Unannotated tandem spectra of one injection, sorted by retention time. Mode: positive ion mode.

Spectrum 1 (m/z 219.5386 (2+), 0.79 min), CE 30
strong (>30%): 85.029 174.969 176.970
medium (5-30%): 57.034 61.029 69.034 73.029 81.034 91.039 97.028 99.044 109.029 127.039 132.958 145.050 167.974 175.971 186.969 188.970 198.969 216.978 234.990 236.992
weak (<5%): 55.018 87.044 155.975 170.015 172.973

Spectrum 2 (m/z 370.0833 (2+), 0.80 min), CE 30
strong (>30%): 85.029 277.001 397.044
medium (5-30%): 81.034 91.039 97.029 99.045 109.028 127.039 145.050 174.969 186.969 198.969 216.980 234.990 278.004 279.002 289.001 295.012 337.021 398.046 399.044
weak (<5%): 87.044 176.970 236.991 258.991 275.006 307.012

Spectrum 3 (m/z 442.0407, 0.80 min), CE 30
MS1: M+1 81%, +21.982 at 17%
strong (>30%): 174.969 275.993 277.001
medium (5-30%): 173.961 185.962 186.969 197.961 198.969 203.971 215.972 216.980 233.983 234.990 257.984 289.001
weak (<5%): 92.030 210.969 307.012

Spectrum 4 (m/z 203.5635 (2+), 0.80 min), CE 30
strong (>30%): 73.028 85.029 143.019 153.040 155.019 161.030 185.030 192.055
medium (5-30%): 57.034 61.029 69.034 97.029 108.024 114.024 115.031 117.029 123.029 129.029 132.035 135.029 138.035 138.055 144.021 144.034 167.019 173.030 192.557 245.051

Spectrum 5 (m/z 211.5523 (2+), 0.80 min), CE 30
strong (>30%): 73.028 85.028 98.976 124.037 146.023 158.997 161.028 201.007
medium (5-30%): 61.028 97.029 108.043 110.013 116.986 119.018 125.018 131.018 137.018 140.024 143.018 145.051 152.023 170.034 170.997 173.029 177.007 182.997 189.008 219.018

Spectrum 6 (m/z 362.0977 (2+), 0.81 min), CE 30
strong (>30%): 85.029 86.032 127.039 145.050 182.034 191.039
medium (5-30%): 87.044 97.029 128.043 132.871 146.024 146.054 147.055 158.997 161.029 163.060 182.535 200.045 201.009 219.018 231.019 261.029 272.066 279.039 302.452 377.176 381.072 399.080

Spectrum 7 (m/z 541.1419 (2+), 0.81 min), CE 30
strong (>30%): 127.039 277.001 397.044
medium (5-30%): 116.069 120.219 121.729 145.050 147.526 201.010 288.337 295.013 297.011 374.750 398.050 399.044 576.385 1004.025

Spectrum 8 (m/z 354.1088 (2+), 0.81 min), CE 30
strong (>30%): 85.028 103.076 127.039 203.040 245.051 383.105
medium (5-30%): 81.034 87.044 91.039 97.029 109.029 143.019 145.050 174.046 183.051 185.030 204.042 227.041 245.082 246.053 263.062 285.010 287.063 305.072 308.901 365.096 384.107 406.119

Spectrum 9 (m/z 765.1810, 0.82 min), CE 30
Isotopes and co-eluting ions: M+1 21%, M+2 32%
strong (>30%): 365.106
medium (5-30%): 80.948 366.111
weak (<5%): 180.093 306.783

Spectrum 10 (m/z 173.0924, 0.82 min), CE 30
strong (>30%): 131.930 149.941 173.092
medium (5-30%): 90.903
weak (<5%): 84.045 108.914 132.932 150.941

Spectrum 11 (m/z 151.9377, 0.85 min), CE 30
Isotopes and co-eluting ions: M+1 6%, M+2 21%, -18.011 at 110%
strong (>30%): 78.995 82.014 95.060 110.009 124.075 128.019

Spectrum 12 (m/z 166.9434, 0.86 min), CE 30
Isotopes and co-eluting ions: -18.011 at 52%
strong (>30%): 84.960 105.037 124.087 149.942
medium (5-30%): 71.029

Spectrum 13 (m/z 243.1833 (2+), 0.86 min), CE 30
strong (>30%): 102.091 123.117 302.197
medium (5-30%): 62.060 81.070 193.139 202.108 243.183 303.199 345.238 424.308
weak (<5%): 57.070 84.081 85.065 103.095 124.121 128.107 164.610 184.170 193.641 425.312

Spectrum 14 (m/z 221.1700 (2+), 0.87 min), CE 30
strong (>30%): 58.065 62.060 102.092 123.117 258.171
medium (5-30%): 81.070 84.081 103.095 124.120 128.107 140.144 163.039 171.126 221.171 259.174 302.197 380.280
weak (<5%): 57.070 60.081 67.054 85.065 95.086 114.092 119.049 178.123 202.108 301.213 381.282

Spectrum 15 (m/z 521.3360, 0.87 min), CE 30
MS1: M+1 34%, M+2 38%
strong (>30%): 102.092 485.358
medium (5-30%): 80.983 184.171 302.196 466.488 486.364 490.786

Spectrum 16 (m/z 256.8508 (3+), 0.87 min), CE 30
strong (>30%): 102.091 123.117 193.138 202.108 302.198
medium (5-30%): 101.523 105.541 226.795 345.239 712.378

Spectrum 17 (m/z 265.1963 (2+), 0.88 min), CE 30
strong (>30%): 102.092 123.117 146.118 346.224
medium (5-30%): 57.070 62.060 73.029 81.070 85.065 87.044 103.095 106.087 144.102 164.609 193.139 202.108 215.152 215.653 246.135 265.196 302.196 347.226 468.333
weak (<5%): 165.112 242.892 344.207 345.241 389.264

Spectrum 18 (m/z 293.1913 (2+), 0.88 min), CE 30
strong (>30%): 102.091 123.117 193.139 202.108
medium (5-30%): 62.060 67.038 73.722 73.923 78.470 92.013 145.050 179.220 268.975 270.840 324.222 341.613 573.395

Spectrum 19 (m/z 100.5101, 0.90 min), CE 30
strong (>30%): 59.061
medium (5-30%): 55.054 70.013 79.018

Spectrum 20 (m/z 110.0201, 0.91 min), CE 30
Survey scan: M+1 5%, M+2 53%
strong (>30%): 77.999 87.004
medium (5-30%): 42.034 88.004 97.010
weak (<5%): 86.007 94.012 96.009

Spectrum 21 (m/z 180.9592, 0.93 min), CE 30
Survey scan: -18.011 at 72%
strong (>30%): 159.014
medium (5-30%): 64.734 68.175 83.468 105.034

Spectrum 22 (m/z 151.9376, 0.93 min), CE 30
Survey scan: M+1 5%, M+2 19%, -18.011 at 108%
strong (>30%): 42.934 45.034 51.023 100.024 111.969 128.019

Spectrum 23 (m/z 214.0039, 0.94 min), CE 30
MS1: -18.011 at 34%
strong (>30%): 51.044 89.070 101.861 173.936

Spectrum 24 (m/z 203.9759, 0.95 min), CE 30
strong (>30%): 62.060 102.091 103.095 114.971 116.952 126.972 134.963 149.024 180.956
medium (5-30%): 46.957 79.874

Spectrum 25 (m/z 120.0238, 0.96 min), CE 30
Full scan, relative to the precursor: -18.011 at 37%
strong (>30%): 119.090 120.024
medium (5-30%): 120.081 120.091

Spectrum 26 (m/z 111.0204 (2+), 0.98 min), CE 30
strong (>30%): 77.999 87.004 88.004 99.512
medium (5-30%): 78.999 87.505 88.503 89.002 89.507 90.507 97.010 98.512 100.510 111.020 113.964 115.964 131.974 133.975
weak (<5%): 78.500 94.012 95.012 98.007 99.014 100.012 107.020 118.528 138.980 154.990

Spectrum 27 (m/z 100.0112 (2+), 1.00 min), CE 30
strong (>30%): 59.061 83.013 88.004 89.003 138.245
medium (5-30%): 97.010 143.537 158.113

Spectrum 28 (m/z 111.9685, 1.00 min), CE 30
strong (>30%): 88.004 89.002
medium (5-30%): 42.034 78.999 97.010 98.007
weak (<5%): 70.942 79.997 90.001 100.012

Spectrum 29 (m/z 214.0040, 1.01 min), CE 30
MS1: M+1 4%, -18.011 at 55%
strong (>30%): 60.864 66.648

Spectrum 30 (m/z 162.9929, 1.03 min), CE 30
strong (>30%): 45.033 68.403 110.292 114.972 134.456 152.419

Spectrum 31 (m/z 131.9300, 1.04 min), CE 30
strong (>30%): 86.097
medium (5-30%): 72.937 89.940 90.903 107.951 113.964
weak (<5%): 88.004 90.948 131.930

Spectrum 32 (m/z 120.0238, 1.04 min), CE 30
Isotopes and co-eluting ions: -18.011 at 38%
strong (>30%): 120.024
medium (5-30%): 73.085 74.060

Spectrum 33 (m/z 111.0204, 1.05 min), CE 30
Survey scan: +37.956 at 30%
strong (>30%): 77.999 87.004 88.004
medium (5-30%): 42.034 78.999 89.002 97.010
weak (<5%): 96.009 98.007

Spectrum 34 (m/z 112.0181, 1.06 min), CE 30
strong (>30%): 88.004 89.002 97.010
medium (5-30%): 42.034 78.999 90.001 98.007
weak (<5%): 70.942 79.996 100.012

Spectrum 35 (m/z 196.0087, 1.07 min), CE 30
strong (>30%): 144.997 172.993
medium (5-30%): 126.973 130.983 131.950 144.984

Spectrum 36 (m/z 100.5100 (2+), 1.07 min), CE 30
strong (>30%): 59.060 79.018 88.005
medium (5-30%): 53.385 71.444 89.002 97.339 122.961 136.788 151.137

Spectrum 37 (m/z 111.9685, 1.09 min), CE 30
strong (>30%): 88.004 89.002
medium (5-30%): 42.034 78.999 97.010 98.007
weak (<5%): 70.942 79.997 90.001 100.012

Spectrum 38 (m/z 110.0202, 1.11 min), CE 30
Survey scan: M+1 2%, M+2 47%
strong (>30%): 77.999 87.004
medium (5-30%): 42.034 88.004 97.010
weak (<5%): 86.007 98.014 107.020 110.020

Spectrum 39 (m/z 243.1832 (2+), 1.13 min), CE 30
strong (>30%): 102.091 193.139 202.108 345.239
medium (5-30%): 57.070 62.060 67.055 81.070 85.065 123.117 162.076 164.610 173.123 193.641 203.112 243.183 302.197 324.217 346.243
weak (<5%): 103.095 143.094 145.050 173.625 194.142 215.153 284.186 303.200 325.220

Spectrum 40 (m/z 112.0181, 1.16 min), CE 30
strong (>30%): 88.004 89.002 97.010
medium (5-30%): 42.034 78.999 98.007
weak (<5%): 70.942 79.997 90.001 100.013

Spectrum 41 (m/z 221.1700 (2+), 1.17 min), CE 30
strong (>30%): 57.070 58.065 85.065 123.118 140.144 163.039 171.126 178.124 202.108
medium (5-30%): 57.657 99.873 119.050 142.598 151.110 157.414 181.743 195.849 212.294 244.861 301.212 373.880

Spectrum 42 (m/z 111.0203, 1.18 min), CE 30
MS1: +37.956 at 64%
strong (>30%): 77.999 87.004 88.004
medium (5-30%): 42.034 89.002 97.010
weak (<5%): 78.999 96.010 98.007

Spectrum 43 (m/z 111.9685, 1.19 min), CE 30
strong (>30%): 88.004 89.002 97.010
medium (5-30%): 42.034 78.999 98.007
weak (<5%): 70.942 79.996 90.001 100.012

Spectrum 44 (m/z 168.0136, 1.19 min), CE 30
strong (>30%): 130.982 144.998
medium (5-30%): 79.048 84.960 126.972 144.002 153.998 168.015

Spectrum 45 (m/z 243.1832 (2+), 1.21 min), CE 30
strong (>30%): 52.674 64.105 80.982 102.092 111.255 123.117 193.139 202.109 302.198

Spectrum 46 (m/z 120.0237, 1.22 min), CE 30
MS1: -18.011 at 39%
strong (>30%): 120.024
medium (5-30%): 91.054

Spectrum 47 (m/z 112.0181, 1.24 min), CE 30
strong (>30%): 88.004 89.002 97.010
medium (5-30%): 42.034 78.999 90.001 98.007
weak (<5%): 70.942 79.997 91.006 100.012

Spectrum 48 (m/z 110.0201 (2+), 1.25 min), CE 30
strong (>30%): 77.999 87.004 89.507
medium (5-30%): 87.505 88.004 98.512 99.512 110.020 113.964 131.974
weak (<5%): 68.993 78.500 86.007 90.008 90.507 97.010 98.014 99.014 107.020 115.964 118.528 154.990

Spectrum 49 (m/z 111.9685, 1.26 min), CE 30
strong (>30%): 88.004 89.002 97.010
medium (5-30%): 42.034 78.999 98.007
weak (<5%): 70.942 79.997 90.001 100.012

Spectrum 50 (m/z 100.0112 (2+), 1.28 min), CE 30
strong (>30%): 59.061
medium (5-30%): 46.109 55.054 61.985 65.101 66.965 83.767 88.004 187.912

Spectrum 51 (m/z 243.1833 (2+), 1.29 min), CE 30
strong (>30%): 102.092 123.117 302.196
medium (5-30%): 57.070 62.060 81.070 86.441 93.343 193.139 194.477 243.183 303.203 424.308 435.355
weak (<5%): 168.683

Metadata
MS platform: Thermo Orbitrap Exploris 120
Material: sterilized milk culture
Group: psychrophile
Treatment: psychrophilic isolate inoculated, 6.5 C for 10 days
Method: positive ion mode
Strain: isolate B61
This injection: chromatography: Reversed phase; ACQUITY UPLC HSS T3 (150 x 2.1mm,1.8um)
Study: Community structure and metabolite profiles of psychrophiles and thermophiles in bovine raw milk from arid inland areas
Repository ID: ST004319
